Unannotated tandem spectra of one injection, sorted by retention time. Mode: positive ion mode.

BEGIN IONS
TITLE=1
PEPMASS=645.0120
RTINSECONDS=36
192.1355 51
219.9917 55
246.0563 51
252.9259 34
255.0486 53
284.0323 40
316.9799 42
328.2722 55
350.9019 68
378.0206 34
390.8545 38
392.8798 43
407.0135 42
418.7864 32
454.8057 32
468.8134 72
534.8335 42
537.7770 36
548.9756 43
582.0203 34
582.6962 34
641.9908 55
645.0118 100
END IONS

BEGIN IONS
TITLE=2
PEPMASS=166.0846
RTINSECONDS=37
84.9580 21
102.9626 10
103.0483 5
120.0816 100
125.9829 11
130.0834 6
142.9687 10
143.9643 7
153.9650 5
164.1071 7
166.0881 7
END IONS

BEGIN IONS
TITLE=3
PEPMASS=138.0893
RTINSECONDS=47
99.9473 5
114.9719 10
116.9630 7
117.0394 6
118.9458 12
126.0415 12
129.1301 5
138.0904 100
END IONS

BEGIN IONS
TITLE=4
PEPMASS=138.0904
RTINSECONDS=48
99.9455 9
111.0921 10
117.0362 10
122.0570 9
125.9647 6
126.0433 19
131.9689 9
135.0523 12
138.0895 100
END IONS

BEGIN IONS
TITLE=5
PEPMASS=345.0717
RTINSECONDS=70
172.9354 7
193.0269 7
207.0560 18
223.0461 6
228.0156 6
235.0440 11
235.8405 6
247.0490 6
256.0498 7
263.0424 37
265.0579 7
269.8853 6
275.8735 8
281.9744 9
285.8482 8
291.0432 11
292.0410 17
292.8499 11
297.9088 7
299.9024 10
306.8859 6
309.0452 59
310.0543 14
311.0513 14
327.0599 100
329.0579 6
343.1889 14
345.0717 89
END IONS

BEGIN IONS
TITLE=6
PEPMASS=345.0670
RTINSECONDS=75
164.0495 9
177.1105 9
179.0573 5
191.0652 8
192.0601 7
206.0415 8
207.0573 21
223.8883 9
224.0522 6
235.0485 41
251.9417 8
263.0075 7
263.0464 59
264.0518 8
267.8465 8
276.8720 9
280.8727 6
291.0417 47
292.0483 16
309.0536 46
310.0533 29
313.0634 9
319.3778 11
327.0571 100
328.0583 16
335.8508 9
345.0722 75
END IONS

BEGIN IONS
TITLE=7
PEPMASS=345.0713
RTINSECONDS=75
134.1762 6
151.0857 10
157.0915 8
198.9465 7
207.0528 26
227.1578 6
229.9161 6
235.0501 15
247.0459 11
253.0666 10
256.8892 7
263.0494 37
265.0533 6
291.0407 31
292.0239 7
296.9353 7
300.9914 6
309.0513 92
310.0494 18
311.0619 6
312.0660 6
321.8254 6
323.8569 6
327.0609 100
328.0649 12
337.8157 6
342.9597 10
345.0754 57
END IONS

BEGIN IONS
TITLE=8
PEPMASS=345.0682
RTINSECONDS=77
155.9751 8
163.0009 8
164.0503 8
179.0612 7
197.1290 11
204.0076 10
207.0574 20
208.0581 8
219.0198 9
219.0534 7
233.0332 7
235.0488 26
247.0505 19
263.0447 42
264.0467 15
265.1629 9
279.0297 7
280.0539 10
290.0319 10
291.0382 43
306.9902 8
309.0518 100
310.0512 25
327.0598 61
328.0596 20
328.8618 9
334.8980 7
338.9777 8
END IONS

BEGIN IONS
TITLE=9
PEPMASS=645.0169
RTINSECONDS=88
198.0443 21
285.8061 34
301.9706 30
330.8850 26
407.0310 55
450.9707 20
471.9734 25
487.5383 24
498.7229 18
532.7241 19
562.9929 23
568.1920 24
645.0092 100
END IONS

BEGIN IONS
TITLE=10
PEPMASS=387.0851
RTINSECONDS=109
97.0670 7
194.0779 7
207.0540 10
224.0961 7
226.9963 8
235.0440 8
246.9171 6
250.0737 6
250.9155 5
262.0646 5
263.0468 23
264.8966 6
289.0627 9
291.0396 15
292.0389 7
297.0608 7
307.0712 9
310.0500 7
327.9742 7
333.0491 31
334.0558 8
334.8633 6
351.0290 10
351.0581 42
352.0663 16
369.0751 79
370.0637 12
387.0841 100
END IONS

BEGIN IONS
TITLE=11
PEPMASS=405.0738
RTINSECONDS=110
190.9320 5
206.8917 6
208.9402 6
210.9499 4
219.8613 5
221.0734 7
221.1133 5
224.8805 5
249.0737 4
261.0646 9
266.1260 6
277.0650 6
292.0627 7
293.9342 5
305.0552 30
319.1826 5
323.0654 81
324.0721 5
339.2218 5
341.0791 100
342.0784 14
347.2010 5
350.4308 5
368.8408 5
380.9496 5
385.0301 5
403.0372 5
405.0763 9
END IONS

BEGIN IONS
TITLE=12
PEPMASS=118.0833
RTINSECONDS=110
84.0557 4
91.0493 6
107.9498 11
118.0847 100
END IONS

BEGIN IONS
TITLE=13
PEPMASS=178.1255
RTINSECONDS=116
78.9821 32
84.9569 42
90.9475 43
91.0520 38
118.0414 47
119.0471 100
136.9275 37
150.0570 30
168.9171 48
176.0670 37
END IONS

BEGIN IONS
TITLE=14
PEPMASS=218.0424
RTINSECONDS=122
136.0361 5
144.0788 6
145.0862 5
161.1097 6
166.9493 5
183.9240 9
200.1187 6
206.8638 10
218.0445 100
END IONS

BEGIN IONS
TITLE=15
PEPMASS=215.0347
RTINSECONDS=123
107.0834 6
108.0433 6
110.0528 4
122.0605 5
130.9780 5
136.0391 43
152.0664 22
161.9853 4
172.0077 4
178.0488 60
179.0534 16
184.0136 6
190.0180 43
191.1122 6
193.0141 8
193.0441 10
194.0246 7
196.0642 44
197.0653 7
202.0428 6
203.0334 5
208.0286 100
212.0190 5
212.0311 6
215.0370 26
END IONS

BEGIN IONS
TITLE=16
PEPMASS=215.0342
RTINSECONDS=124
110.0561 7
123.0584 6
130.9794 14
136.0381 17
137.0332 7
148.9851 7
154.0468 10
160.0411 6
166.9988 6
168.0473 12
171.9927 9
174.9916 8
178.0511 100
179.0545 23
185.1464 6
190.0166 23
191.0231 14
192.0233 7
196.0584 77
197.0578 21
208.0270 31
209.0243 11
215.0303 23
END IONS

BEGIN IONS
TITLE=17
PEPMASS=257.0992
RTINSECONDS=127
90.0593 6
111.0255 10
132.0636 5
157.9234 6
164.0448 5
212.0049 7
216.9990 7
234.9500 7
236.9647 10
257.1004 100
END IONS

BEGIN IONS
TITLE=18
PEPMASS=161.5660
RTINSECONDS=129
97.9671 10
100.9904 20
113.0338 15
118.9373 15
125.9835 17
126.0425 23
135.0523 24
139.0508 100
145.0165 12
146.0154 10
148.0352 15
148.0573 52
END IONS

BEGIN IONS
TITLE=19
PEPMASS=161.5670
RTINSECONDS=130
84.9575 12
87.0123 14
98.9715 7
100.9872 13
102.9502 8
104.0319 11
115.9542 16
118.9984 14
122.0410 18
126.0423 36
136.0485 10
139.0515 100
140.9737 9
145.0153 54
148.0544 42
159.0227 7
END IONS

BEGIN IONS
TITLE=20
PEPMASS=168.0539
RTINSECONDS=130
84.9576 30
124.9893 6
125.0602 8
126.0413 7
126.9511 6
126.9903 4
139.0484 14
143.9989 8
147.0385 5
148.0554 7
154.0525 7
168.0545 100
END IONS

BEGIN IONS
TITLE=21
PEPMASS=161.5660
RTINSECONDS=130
102.9675 19
118.9979 18
126.0386 38
127.0440 25
139.0510 100
139.9778 17
159.0316 11
END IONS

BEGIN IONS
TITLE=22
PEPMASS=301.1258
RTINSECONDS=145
75.0389 6
84.0832 7
127.1110 6
137.9714 12
144.1013 10
164.9716 9
176.9642 7
187.0476 13
192.8923 6
194.0482 10
230.9960 9
256.8850 6
258.9174 10
279.9898 7
281.9102 9
283.1757 7
283.9158 11
299.1603 6
299.2542 7
301.1227 100
END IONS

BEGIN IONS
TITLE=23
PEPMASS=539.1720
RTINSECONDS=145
152.0725 8
166.0637 9
171.9287 6
212.0911 7
255.0249 8
299.0003 9
309.0151 9
341.1884 6
343.7993 6
382.1184 14
383.1504 6
390.9299 11
397.1395 11
402.1461 13
418.2925 7
424.9547 7
442.1546 10
444.4820 6
446.0302 7
446.9766 11
453.0118 6
460.2224 8
466.3518 6
468.9534 8
482.1482 8
495.2219 6
523.2434 7
539.1754 100
END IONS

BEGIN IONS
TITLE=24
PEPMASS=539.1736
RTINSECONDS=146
83.0456 7
87.0435 7
197.1286 5
243.0631 5
275.9762 6
279.0489 5
284.0503 8
292.8002 6
319.0498 5
332.1799 5
352.0955 13
353.9948 7
387.0229 8
397.4802 6
408.9738 8
418.2790 9
426.0688 8
428.1403 5
437.2496 7
440.2440 6
468.9242 5
473.0524 5
480.9142 5
484.2556 8
522.1182 8
536.1391 7
537.2890 7
539.1716 100
END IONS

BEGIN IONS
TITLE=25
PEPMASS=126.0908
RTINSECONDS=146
84.9578 25
98.0583 4
109.0667 3
115.9416 5
126.0895 100
END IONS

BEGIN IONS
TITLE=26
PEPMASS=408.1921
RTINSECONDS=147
97.1005 6
160.0281 7
175.0736 6
183.0290 5
223.0886 5
224.8885 5
226.8465 6
228.0935 5
239.1214 6
247.1026 5
271.8552 6
275.0078 7
276.1139 6
281.1254 5
292.0483 7
305.1583 13
319.0137 7
344.1488 5
346.0135 6
349.1932 8
364.1837 8
365.0440 7
372.0602 5
380.9349 9
383.9739 5
385.9832 6
393.0816 5
408.1920 100
END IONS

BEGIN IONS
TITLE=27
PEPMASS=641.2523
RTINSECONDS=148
89.0572 15
133.0853 20
156.0117 14
177.1131 11
271.0312 15
371.2271 100
372.2311 17
END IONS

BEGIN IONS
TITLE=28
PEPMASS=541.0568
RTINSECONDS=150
92.0494 5
108.0438 5
156.0098 41
157.0133 5
271.0318 100
272.0312 14
273.0296 14
END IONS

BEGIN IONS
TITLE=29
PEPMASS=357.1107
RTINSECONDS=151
192.0737 7
197.0425 4
221.0732 5
224.0359 8
265.0912 9
277.0957 23
293.0921 7
295.1015 5
321.0882 100
322.0920 22
339.0971 79
340.0994 19
357.1101 98
END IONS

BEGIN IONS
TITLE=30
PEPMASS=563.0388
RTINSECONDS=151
147.1171 5
157.0179 4
188.0687 4
259.0868 5
266.0306 8
266.0858 5
271.0320 4
293.0127 100
293.9898 4
294.0189 4
294.0949 5
295.0046 11
296.0105 4
317.1091 5
326.2337 5
326.9864 7
352.9682 4
359.0663 4
449.8918 6
463.2263 4
479.5750 5
481.2566 17
483.2646 8
484.1673 4
487.9793 6
502.7737 5
516.9688 5
525.9913 5
END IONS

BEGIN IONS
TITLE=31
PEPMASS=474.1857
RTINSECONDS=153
138.0883 11
161.0894 7
194.9872 7
214.9176 10
219.1212 8
224.0833 10
227.0826 9
231.1102 7
281.0588 10
281.0942 8
283.0726 24
291.0373 8
300.0753 6
301.0768 22
302.0828 8
309.0483 8
319.0529 7
319.0938 100
320.0986 34
321.1552 9
345.0695 8
376.1408 9
404.9154 7
422.9850 8
428.2477 8
429.1006 7
436.0474 7
450.9965 9
END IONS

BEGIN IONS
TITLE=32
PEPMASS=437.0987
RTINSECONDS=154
169.8450 13
258.0770 6
270.0733 5
278.0273 7
287.0838 8
288.1183 5
297.0565 7
302.0630 6
304.0878 6
312.9368 7
314.0207 7
317.0967 14
318.0944 8
329.0870 6
330.0608 6
331.0550 6
357.0521 5
358.0805 11
373.0837 22
375.8344 6
401.0794 100
402.0739 13
416.0291 8
417.2637 8
419.0919 63
428.1376 6
435.1889 9
437.0994 39
END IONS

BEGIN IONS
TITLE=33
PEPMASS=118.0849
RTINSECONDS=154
97.5251 9
118.0853 100
END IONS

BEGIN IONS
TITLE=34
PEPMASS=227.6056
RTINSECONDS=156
89.0600 12
97.9911 7
126.0497 9
126.0908 8
139.0544 18
145.0178 36
145.9271 16
152.0589 8
160.0587 8
161.0665 51
163.0297 10
166.8976 14
181.0357 8
183.0783 100
183.1077 10
184.0775 10
185.8842 8
186.9521 9
189.0426 39
192.0403 7
193.0176 12
205.0355 9
205.0627 6
205.0916 73
206.0910 13
207.0525 34
221.0726 7
224.9830 10
END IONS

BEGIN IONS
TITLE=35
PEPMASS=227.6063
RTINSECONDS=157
89.0570 13
95.0831 30
103.1332 24
117.9324 17
145.0157 33
145.1002 15
146.0432 19
161.0645 69
163.0207 35
167.0186 16
175.0038 21
177.0133 13
183.0783 94
186.9519 10
189.0373 36
190.0501 20
193.1207 13
203.0269 21
203.1791 27
204.9640 13
205.0892 100
206.0842 24
207.0532 64
207.0798 16
211.0223 16
END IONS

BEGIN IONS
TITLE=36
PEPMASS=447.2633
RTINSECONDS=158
87.0420 22
89.0584 58
103.0384 70
103.0745 7
129.9514 6
131.0692 8
133.0844 43
147.0624 14
163.0984 5
175.0942 6
177.1134 17
191.0922 5
221.1397 8
235.1156 10
265.0735 5
279.1389 8
281.1332 5
341.1847 5
383.2275 8
393.2102 43
411.2235 5
429.2327 100
430.2346 17
431.2408 6
447.2628 26
END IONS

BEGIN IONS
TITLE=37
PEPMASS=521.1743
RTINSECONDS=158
235.0505 7
239.1960 4
263.0448 22
264.0527 5
291.0409 36
292.0390 6
309.0515 100
310.0520 8
311.0546 4
327.0621 10
485.1610 7
504.1939 6
521.1780 51
END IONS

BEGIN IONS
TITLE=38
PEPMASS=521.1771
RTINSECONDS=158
192.0816 4
207.0314 6
207.0546 12
219.0595 4
235.0488 17
236.0525 4
243.1583 4
247.0485 6
248.0478 3
263.0476 26
266.0646 7
289.1008 4
291.0410 47
292.0430 11
309.0500 76
310.0553 16
318.9495 5
327.0657 9
328.0674 5
365.9359 4
421.0381 4
461.9034 5
485.0995 4
485.1499 4
485.1919 4
497.5060 4
503.1612 6
521.1750 100
END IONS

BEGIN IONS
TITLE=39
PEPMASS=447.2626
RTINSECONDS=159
83.0491 13
87.0407 10
89.0595 32
103.0360 44
103.0747 8
122.9707 11
133.0870 59
135.0976 10
177.1104 43
191.0591 8
191.0976 8
192.0970 9
192.9702 9
221.1360 13
235.1242 12
262.0721 9
298.0487 14
299.0849 9
307.0840 11
307.1319 32
371.1958 10
392.1901 11
393.2076 24
411.2268 19
429.1812 16
429.2337 100
430.2439 47
431.2509 12
END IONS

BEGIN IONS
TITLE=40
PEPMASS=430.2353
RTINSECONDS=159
87.0350 7
89.0576 33
90.0620 20
99.9886 8
103.0362 46
103.0747 9
120.9751 9
127.0307 7
131.0864 10
133.0859 83
147.0670 14
177.1134 59
191.0903 23
221.1385 16
261.1077 9
265.1652 9
320.0009 11
327.1395 7
346.0325 8
349.6809 9
350.8219 7
383.2294 15
393.1080 12
409.0758 7
412.2263 9
415.1061 10
415.2553 100
416.2587 29
END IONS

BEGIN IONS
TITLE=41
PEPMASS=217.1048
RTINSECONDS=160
107.0863 10
108.0438 7
118.9518 8
125.0558 19
126.9696 5
149.0107 7
174.9565 8
182.0434 19
193.0049 9
194.0480 6
201.9948 9
207.0332 5
212.9444 8
217.1059 100
END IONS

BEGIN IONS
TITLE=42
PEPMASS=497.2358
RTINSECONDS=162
495.2417 59
497.2359 100
END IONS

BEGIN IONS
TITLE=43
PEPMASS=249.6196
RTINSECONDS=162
89.0511 6
105.0225 11
120.0120 6
128.0083 5
139.0512 22
144.9971 7
145.0169 28
148.0598 5
161.0650 42
163.0267 23
174.0701 6
175.0297 8
183.0779 41
189.0426 25
196.0818 15
198.0828 6
205.0910 18
207.0545 51
208.0497 7
218.0997 13
221.0735 6
227.1031 100
228.1089 13
231.1181 5
232.0572 10
233.0691 73
234.0685 5
235.8663 6
END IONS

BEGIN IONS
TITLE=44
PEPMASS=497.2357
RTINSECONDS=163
437.2340 9
495.2412 100
497.2371 42
END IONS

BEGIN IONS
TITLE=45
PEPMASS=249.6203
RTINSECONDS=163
89.0478 9
95.0840 10
120.0833 15
122.0719 10
126.0435 11
139.0518 18
145.0172 20
160.0578 11
161.0637 28
162.0698 9
163.0294 32
176.0029 13
183.0716 11
185.9262 13
189.0368 13
192.0149 13
196.0865 25
197.1005 17
199.0222 11
204.0056 11
205.0904 100
207.0556 71
218.0958 10
227.0721 10
227.1046 56
231.0718 10
233.0725 37
240.1158 9
END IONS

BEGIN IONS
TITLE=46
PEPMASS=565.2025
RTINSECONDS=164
235.0511 17
249.0310 5
263.0463 26
291.0407 37
292.0478 9
309.0504 100
310.0518 16
311.0582 5
327.0627 8
547.1915 4
548.2028 5
565.2024 54
END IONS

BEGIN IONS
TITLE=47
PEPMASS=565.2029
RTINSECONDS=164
207.0582 6
235.0513 9
248.0451 5
263.0435 32
265.0554 4
291.0410 57
292.0430 10
309.0509 100
310.0553 17
335.0684 5
547.1921 5
565.2003 73
END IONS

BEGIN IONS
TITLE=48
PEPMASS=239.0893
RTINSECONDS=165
89.0627 10
117.0705 8
133.0811 7
162.9819 13
192.8967 6
193.9057 5
193.9758 6
197.9787 6
199.0459 13
202.9232 5
211.0169 11
219.0413 11
220.9494 9
229.0753 7
239.0902 100
END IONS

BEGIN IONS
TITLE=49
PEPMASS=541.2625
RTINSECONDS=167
539.1751 2
539.2666 42
541.2612 100
END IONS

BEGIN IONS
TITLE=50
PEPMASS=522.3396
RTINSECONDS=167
89.0583 44
133.0851 45
177.1117 23
221.1402 8
503.3067 100
504.3114 22
505.3140 5
520.3335 88
522.3389 5
END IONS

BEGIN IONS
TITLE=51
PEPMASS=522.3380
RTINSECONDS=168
89.0583 55
133.0855 51
177.1117 19
221.1369 7
503.3066 100
504.3101 25
505.3128 6
520.3316 84
522.3397 5
END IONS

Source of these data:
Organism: Homo sapiens
Instrument: maXis
Study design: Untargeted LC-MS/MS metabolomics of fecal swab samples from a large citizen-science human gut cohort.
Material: feces
Extract: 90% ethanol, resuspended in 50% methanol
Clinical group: unhealthy (not otherwise specified)
Title: AmericanGut3K dataset
Tags: Fecal
